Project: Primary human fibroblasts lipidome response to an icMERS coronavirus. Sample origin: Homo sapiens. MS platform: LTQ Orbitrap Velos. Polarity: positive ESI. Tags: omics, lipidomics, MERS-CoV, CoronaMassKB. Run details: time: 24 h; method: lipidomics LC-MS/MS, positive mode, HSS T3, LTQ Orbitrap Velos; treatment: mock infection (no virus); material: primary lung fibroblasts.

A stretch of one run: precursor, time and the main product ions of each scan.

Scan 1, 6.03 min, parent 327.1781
strong (>30%): 251.0051 253.1579 309.2908
medium (5-30%): 123.0603 136.9799 169.0713 175.0742 177.0812 181.1989 195.1581 197.1110 211.1784 215.2182 221.1973 223.1806 235.2107 239.1464 245.0675 252.0227 267.0789 271.1670 282.1975 283.1526 295.2992
weak (<5%): 98.9505 183.1741 265.3340 291.2802

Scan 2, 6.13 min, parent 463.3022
strong (>30%): 305.1637 405.4297 418.3819 445.3045 446.2029
medium (5-30%): 156.9551 181.0725 197.0610 214.0160 252.7934 274.1468 327.2165 329.1121 339.3343 343.3078 354.3695 369.2038 373.3129 383.3210 384.4259 387.2831 389.3115 400.3678 403.1956 404.4608 419.2722 421.2066 431.4599

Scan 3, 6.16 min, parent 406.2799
strong (>30%): 362.2067
medium (5-30%): 88.0575 292.2558 305.2437 334.3097 344.2939 348.2584 362.9510 372.2741 389.2569 390.2214
weak (<5%): 320.3248 332.3394 333.3892 347.2406 360.2607

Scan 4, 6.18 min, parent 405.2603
strong (>30%): 360.3112 387.3336 388.3227
medium (5-30%): 138.1017 305.2802 327.2646 345.2863 347.3311 361.2423
weak (<5%): 247.2794 261.2183 322.9523 374.1806 396.4194

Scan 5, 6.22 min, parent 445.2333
strong (>30%): 429.1279
medium (5-30%): 181.0941 195.1562 239.1540 255.1449 269.2421 297.2147 329.2646 371.3485 385.3587 387.2664 427.4186 436.9903
weak (<5%): 209.0920 213.0030 237.1736 333.2848 357.6932 400.3734 401.2289 409.4865 422.9844

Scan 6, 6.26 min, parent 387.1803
strong (>30%): 105.0170 281.0803
medium (5-30%): 119.0737 126.9606 145.0423 233.1259 263.0316 265.1786 369.2129
weak (<5%): 109.0783 245.1415 271.2065 313.2783

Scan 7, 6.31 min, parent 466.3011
strong (>30%): 421.4558 448.3674 449.3402
medium (5-30%): 113.0409 123.0268 139.0474 157.0782 339.2487 364.3904 369.1994 372.1756 379.3734 381.1748 387.2898 391.2649 393.3114 403.0800 406.2955 407.1606 408.5038 419.4778 420.4853 422.4012 431.4659 457.9373
weak (<5%): 215.2244 333.1012 376.4228

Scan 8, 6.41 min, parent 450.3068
strong (>30%): 387.3146 392.3526 394.2926
medium (5-30%): 122.9503 153.0605 184.0213 202.2037 292.2998 320.1148 351.4229 353.3088 362.6903 363.3506 369.3679 376.4621 391.2250 393.3575 404.3891 405.3517 407.0273 414.4943 432.4217 433.3896 441.4630
weak (<5%): 141.0709 173.0688 287.3452 378.3889

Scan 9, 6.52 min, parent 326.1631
strong (>30%): 243.1306 251.0947 281.2882 308.3254 309.2784 311.3037
medium (5-30%): 142.1580 175.0787 182.1707 192.2394 219.0595 225.0942 241.9129 253.1819 265.0106 266.0575 267.2653 283.1232 284.1249 294.2639
weak (<5%): 164.8532 207.1816 211.1885 227.2708 279.1790 285.2119 291.2539

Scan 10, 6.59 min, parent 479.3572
strong (>30%): 392.3056 434.5072 462.3958
medium (5-30%): 292.2550 339.2391 391.1034 397.2358 416.3987 419.4770 421.3495 461.2831
weak (<5%): 321.0358 365.1816 378.3751 433.7444 437.2091 439.0432 444.4794 447.4351

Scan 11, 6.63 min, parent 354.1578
strong (>30%): 103.0221 175.0989 269.0266 309.2386 336.2636 337.3156
medium (5-30%): 121.1621 123.1051 160.0737 162.0244 180.1708 211.0247 235.1800 241.0722 244.2115 256.2960 266.2634 267.0944 270.0903 271.0322 280.1974 281.3415 291.2927 294.1682 296.2966 298.2791 318.2997 322.2242

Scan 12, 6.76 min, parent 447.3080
strong (>30%): 289.0532 389.2529 402.2805 431.1706
medium (5-30%): 85.0807 138.1782 140.9874 149.0315 180.9853 275.1292 290.0234 293.2220 307.1045 311.2158 327.0929 345.2155 348.2230 360.3042 373.3094 374.3647 384.9999 387.1960 388.1509 391.2126 403.1311 429.3520 430.3053 439.0398
